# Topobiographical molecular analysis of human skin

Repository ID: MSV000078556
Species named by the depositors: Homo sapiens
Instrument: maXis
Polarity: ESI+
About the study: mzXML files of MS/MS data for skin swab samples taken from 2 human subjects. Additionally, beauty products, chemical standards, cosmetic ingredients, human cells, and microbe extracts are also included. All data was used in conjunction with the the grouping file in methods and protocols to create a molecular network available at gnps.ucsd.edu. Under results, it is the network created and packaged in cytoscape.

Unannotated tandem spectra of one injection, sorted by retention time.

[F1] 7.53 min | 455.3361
dominant (25-100%): 455.3379
intermediate (5-25%): 414.2751,413.2757,127.1217,313.2182,303.3010,453.3278,278.2296,403.3448,403.7803,434.1130,321.1065,385.2299,241.9753,286.2927,342.1589,223.9701,410.8170,129.0802,194.8680,398.8277,282.2518

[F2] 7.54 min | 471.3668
dominant (25-100%): 471.3687
intermediate (5-25%): 469.3461,333.0012,336.1846,253.1341,286.0942,428.7630,382.3115,456.2260,451.3884,469.2464,189.0728,213.9378,427.8368,449.3623,119.0011,336.3269,256.1461,408.3535,177.0693,200.9960,258.1075

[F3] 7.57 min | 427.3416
dominant (25-100%): 425.2901,427.3405
intermediate (5-25%): 338.3416,407.2007,202.2132,252.1604,336.3286,233.1863,392.7696,419.2002,185.1145,191.0388,315.1783,425.3571,184.0282,318.3041,105.0386,165.1679,288.9305,294.9558,355.3294,383.3311

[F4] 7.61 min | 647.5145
dominant (25-100%): 184.0774,647.5184
intermediate (5-25%): 336.3342,339.2278,292.1138,358.2260,369.1039,185.0815,305.0980,170.7951,552.4001,208.8741,182.0075,263.0810,322.2152,126.0052,139.0525,645.4295,125.0039,170.0291,221.1690,567.2520

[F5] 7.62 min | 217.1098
dominant (25-100%): 217.1088
intermediate (5-25%): 215.0903,81.9135,157.0994,178.9561
minor (0-5%): 215.1234,201.9078,187.0027,214.2084

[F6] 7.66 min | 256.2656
dominant (25-100%): 256.2668
intermediate (5-25%): 128.1554,187.1741,237.2249,137.1033,213.0891,171.1384,214.1211,101.0613,165.0145,216.9271,239.1451,156.8951,159.1427,193.8725,254.2429,229.2275,239.2049,240.2705,233.9009,198.9652,240.1472

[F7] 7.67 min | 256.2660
dominant (25-100%): 256.2667
intermediate (5-25%): 105.0753,238.1940,111.0877,109.9356,185.1294,111.1192,101.0653,157.9857,219.1828,238.2247,238.2584,216.8978,117.0930,239.2388,139.1135,91.0587,215.8943,216.8451,135.1240,161.1336,207.2532

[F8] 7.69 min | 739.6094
dominant (25-100%): 381.3002,382.3071
intermediate (5-25%): 381.3473,735.9468,697.4969,209.0207,380.8506,611.9318,736.9166,160.8232,737.5322,355.1832,694.3916,457.1367,214.9309,200.1734,457.8216,737.3918,307.1163,406.3475,167.0366,378.2993

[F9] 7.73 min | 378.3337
dominant (25-100%): 378.3391
intermediate (5-25%): 337.1687,234.1349,199.0354,189.0072,122.8813,98.9807,156.9673,341.1773,361.3157,133.0948,362.3637,256.2639,227.0615,229.0468,376.3298,185.0090,363.1744,166.9980,139.0009,195.0763,341.3036

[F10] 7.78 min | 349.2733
dominant (25-100%): 349.2754
intermediate (5-25%): 207.1071,347.1577,304.2617,290.1150,335.2904,303.7515,127.0791,302.2523,310.0792,316.7659,347.1956,204.8264,305.1917,170.1485,310.3069,338.1971,184.0741,192.9266,237.1514,147.9771,221.1246

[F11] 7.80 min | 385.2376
dominant (25-100%): 338.3451
intermediate (5-25%): 321.3195,385.2368,339.3468,256.2575,322.3164,323.3288,268.2664,340.3504,240.2281,241.1984
minor (0-5%): 383.2705,156.8328,201.1642,296.9781,107.0910,367.3346,125.1338

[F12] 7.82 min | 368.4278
dominant (25-100%): 368.4248
intermediate (5-25%): 318.1373,327.2013,208.1016,255.1285,303.2282,352.3214,249.1500,350.1817,271.0737,326.2989,261.2582,282.0246,350.3046,357.2328,212.2016,267.0315,351.1799,200.2157,147.1194,265.9373,327.3092

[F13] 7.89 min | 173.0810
dominant (25-100%): 173.0813
intermediate (5-25%): 128.0653,141.9807,171.0629,154.0431,171.1436,154.9628,133.8692,90.0971

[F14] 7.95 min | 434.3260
dominant (25-100%): 434.3265
intermediate (5-25%): 273.2656,184.0714,226.1830,240.0362,153.0253,227.0807,385.1987,195.1263,275.2023,343.1899,372.3399,342.3282,409.2728,121.9790,295.1915,389.7245,353.1619,389.3242,181.0187,185.0495,269.0178

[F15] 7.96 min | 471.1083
dominant (25-100%): 471.1072
intermediate (5-25%): 172.1195
minor (0-5%): 116.0557,286.0359,395.1575,284.8810,408.1565,204.0955,395.1837,360.2254,330.0425,421.3368,469.2593,161.1008,173.1235,244.1801,397.1889,450.7041,447.1641,286.1682,266.1482,449.3707

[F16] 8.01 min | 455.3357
dominant (25-100%): 455.3364
intermediate (5-25%): 453.2666,194.1607,385.1597,156.9873,197.1598,399.2648,304.1884,371.1588,413.2636,295.1539,327.2912,413.3121,311.2628,301.2193,194.1967,303.2386,350.2934,372.2939,453.3047,453.3662,313.2851

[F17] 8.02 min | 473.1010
dominant (25-100%): 471.1092,473.1039
intermediate (5-25%): 172.1180,116.0538,286.0347,128.1505,236.2059,173.1201,195.1347,401.8602,471.2563,152.0476,391.2023,407.3212,329.2913,209.1156,455.3269,361.9360,412.2534,270.0268,359.2130,220.1762

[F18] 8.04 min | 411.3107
dominant (25-100%): 411.3092
intermediate (5-25%): 190.1711,368.3859,286.3432,409.2905,184.0773,206.0865,227.2143,125.9873,409.1859,264.2824,285.0959,380.7303,391.3322,173.0849,391.2023,392.3558,393.2467,181.1257,394.3518,321.3168,402.3388

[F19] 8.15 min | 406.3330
dominant (25-100%): 406.3323
intermediate (5-25%): 360.3252,361.3326,404.2058,184.0750,345.8923,162.0970,358.3126,176.0755,360.3770,379.2376,274.9219,172.1233,261.0525,375.0814,392.7381,359.3637,376.2610,250.1887,391.1826
minor (0-5%): 156.1337,265.2728

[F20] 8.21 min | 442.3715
dominant (25-100%): 442.3736,400.3704
intermediate (5-25%): 370.0905,215.9615,123.1217,199.1357,241.9444,283.2484,279.2358,259.2079,381.2040,399.2489,440.3430,105.0692,117.0951,163.1521,256.1748,261.2357,142.0281,215.1818,439.5045,227.2053

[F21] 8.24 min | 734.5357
dominant (25-100%): 593.5189,734.5316,594.5254,350.2673,575.5084,574.4967
intermediate (5-25%): 716.5123,195.9579,698.5489,731.4677,163.1572,217.1967,342.2804,384.3092,555.3538,589.3585,731.5971,184.0741,581.3463,653.3286,731.3604,380.1756

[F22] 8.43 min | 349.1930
dominant (25-100%): 304.2606,343.2931,221.9683,325.1322,347.0882,329.6668,233.1741,273.1637,107.0869,184.0795,331.2432,347.1664,231.0469,249.9984,309.1308,186.8151,291.1729,309.2007,347.2513,221.2074,305.2647,307.1511

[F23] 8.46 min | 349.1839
dominant (25-100%): 349.1877
minor (0-5%): 304.2611,295.7215,329.7426,329.2083,333.2953,177.1381,322.1945,171.0655,280.2005,133.1063,347.1801,277.2121,321.3167,105.0712,193.0868,209.1156,329.1650,347.1178,297.2969,309.2219,332.1669

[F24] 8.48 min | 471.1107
dominant (25-100%): 471.1077
intermediate (5-25%): 469.3877,469.3189,264.2696,324.2935,172.1200,288.0372,367.6609,304.3029,116.0547,213.1327,427.3638,331.1962,313.1478,229.7367,338.1751,197.1598,256.1843,428.2730,466.4586,469.3492,327.1401

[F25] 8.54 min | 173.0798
dominant (25-100%): 173.0816
intermediate (5-25%): 120.0557,169.9462,126.0968,129.9811,102.9556

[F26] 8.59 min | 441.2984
dominant (25-100%): 441.3009
intermediate (5-25%): 111.1234,399.1853,309.9286,363.2502,381.2816,357.1765,105.0733,159.1227,438.2337,267.0575,439.3352,191.1048,374.0074,339.2843,356.9397,161.1336,395.3993,420.3494,128.0743,399.2517,200.1594

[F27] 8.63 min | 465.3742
dominant (25-100%): 465.3743
intermediate (5-25%): 209.1156,250.1732,223.9671,359.2071,447.4039,463.2464,463.3187,190.0696,227.2143,463.2625,385.2339,424.3306,440.1511,433.3633,274.3418,282.8168,427.3351,183.0044,193.0564,426.2256,435.4692

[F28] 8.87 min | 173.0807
dominant (25-100%): 173.0824
intermediate (5-25%): 171.0666,109.1051,138.9681,140.0746,141.0934

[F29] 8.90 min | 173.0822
dominant (25-100%): 173.0811
intermediate (5-25%): 171.1514,109.0678,139.9899,171.0614

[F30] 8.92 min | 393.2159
dominant (25-100%): 393.2127
intermediate (5-25%): 149.0284,295.3590,121.0362,338.1678,391.2058,311.1729
minor (0-5%): 119.0923,350.3492,377.1644,276.7453,390.3085,321.1778,375.7982,391.1472,124.0880,117.0693,390.1959,373.0656,391.2889,124.9603,347.3365

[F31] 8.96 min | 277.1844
dominant (25-100%): 277.1808
intermediate (5-25%): 275.1132,134.1086,259.9482,259.1183,113.9039,235.1799,218.1181,219.1798,107.9696,261.8951,230.1650,241.1623,261.1521,236.0531,271.3259,261.1971,234.1927,207.1100,105.9518
minor (0-5%): 156.0914

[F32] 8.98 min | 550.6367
dominant (25-100%): 550.6326
intermediate (5-25%): 298.3523,299.3524,520.9784,346.1661,547.4885,546.5024,461.9334,255.1666,334.1710,167.0391,548.8390,547.8144,428.8165,351.2172,548.3320,282.0547,283.2618,331.1744,207.1615,480.9647,395.2253

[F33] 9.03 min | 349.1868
dominant (25-100%): 349.1864
intermediate (5-25%): 184.0766,304.2633
minor (0-5%): 291.1559,311.1905,262.2611,293.9660,161.1362,189.1685,217.1967,274.9747,302.2489,233.7972,347.1684,228.2439,243.9378,256.2639,274.1475,133.0191,230.0443,249.1883,263.7492

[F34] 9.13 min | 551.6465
dominant (25-100%): 549.5522,329.2444,412.6775,233.2106,443.1104,124.0947,488.2372,334.3855,146.9120,111.1192,215.1380,498.9396,534.5076,549.4420,380.2609,452.3228,470.7513,540.5011,527.0110,245.2131,349.1961,509.8748

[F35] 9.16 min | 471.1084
dominant (25-100%): 471.1081,469.3286
intermediate (5-25%): 172.1181,469.3828,190.9921,238.9220,173.0849,283.1949,406.8476,449.3286,353.3488,461.0745,469.0913,267.0250,209.1962,261.1232,270.7856,328.1878,395.1660,315.1432,415.2553,116.1136

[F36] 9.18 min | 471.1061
dominant (25-100%): 471.1084,469.3301
intermediate (5-25%): 172.1188,343.2267,382.3387,239.1803,300.9053,360.2126,152.9884,116.0579,217.1117,296.8341,469.3916,117.0586,321.1457,395.2925,133.9406,391.2299,412.1726,145.9229,168.8227,469.0655

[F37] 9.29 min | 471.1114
dominant (25-100%): 471.1082
intermediate (5-25%): 469.3910,469.3190,469.3341,174.1411,179.9979,289.1503,286.0437,268.0270,410.1319,468.3421,116.0601,137.0056,284.8172,413.2960,109.1051,195.1402,287.0410,455.3821,280.7501,373.2770,200.1650

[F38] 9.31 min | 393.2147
dominant (25-100%): 393.2142
intermediate (5-25%): 391.2108,391.2781,187.8687,151.9741,211.1165,243.0935,390.3688,239.1250,336.1664,355.3219
minor (0-5%): 199.1448,344.3478,391.1630,161.0150,363.2806,229.8422,391.2512,349.1775,172.1181,291.9507,109.9982

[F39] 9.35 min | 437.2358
dominant (25-100%): 437.2356,435.2350
intermediate (5-25%): 333.2408,100.0808,367.1881,435.3945,149.0314,377.3035,301.3678,376.2996,421.3286,391.3676,173.0797,322.1516,151.1195,395.2490,158.8293,351.1911,434.3451,171.1254,435.2741,99.1113

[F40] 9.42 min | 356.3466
dominant (25-100%): 338.3470
intermediate (5-25%): 321.3181,339.3448,304.3237,93.0701,308.0476,320.2588,147.1218,167.9555,183.0609,228.1928,282.2785,322.2123,199.0719,293.2810,295.1813,319.2416,225.1922,309.2847,354.3233,275.2749,301.2918

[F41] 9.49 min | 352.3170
dominant (25-100%): 350.3439,350.1932
intermediate (5-25%): 350.2668,352.3209,349.1830,320.2552,319.3056,75.9872,305.2635,216.9096,251.1633,338.3282,194.1967,333.3062,264.2210,304.2717,337.3088,210.1812,167.1086,181.1659,267.0088,219.1474

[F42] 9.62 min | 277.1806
dominant (25-100%): 277.1798
intermediate (5-25%): 236.0521,275.2815,95.0937,220.2353,179.1796,275.1088,114.0717,203.1476,159.8461,162.1400,125.9204,203.0881,260.1246,205.0913,238.0558,235.0884,237.0730,173.1216,259.0991,176.1072,259.1215

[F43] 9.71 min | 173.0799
dominant (25-100%): 173.0805
intermediate (5-25%): 171.1019,117.0586,82.9355,125.1360,171.0643,130.9444

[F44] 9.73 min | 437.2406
dominant (25-100%): 437.2396
intermediate (5-25%): 435.2015,306.9908,406.3343,288.1973,435.2709,143.0064,249.1626,390.3648,149.0241,336.2430,314.2117,353.1544,405.3486,418.7158,338.3507,395.2885,339.1341,435.3405,289.0082,435.3032,269.8666

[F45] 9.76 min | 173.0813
dominant (25-100%): 173.0810
intermediate (5-25%): 100.9633,95.0918,132.1283,94.0937,116.9747,115.9637,135.0916,75.9110

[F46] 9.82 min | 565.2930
dominant (25-100%): 565.2884
intermediate (5-25%): 453.7071,501.7737,563.3292,563.3888,546.3582,276.9935,286.1951,562.4493,172.1155,562.3267,217.1109,544.3146,121.0319,342.2325,557.9066,562.4935,283.2652,554.3746,563.2715,562.6285,222.1966
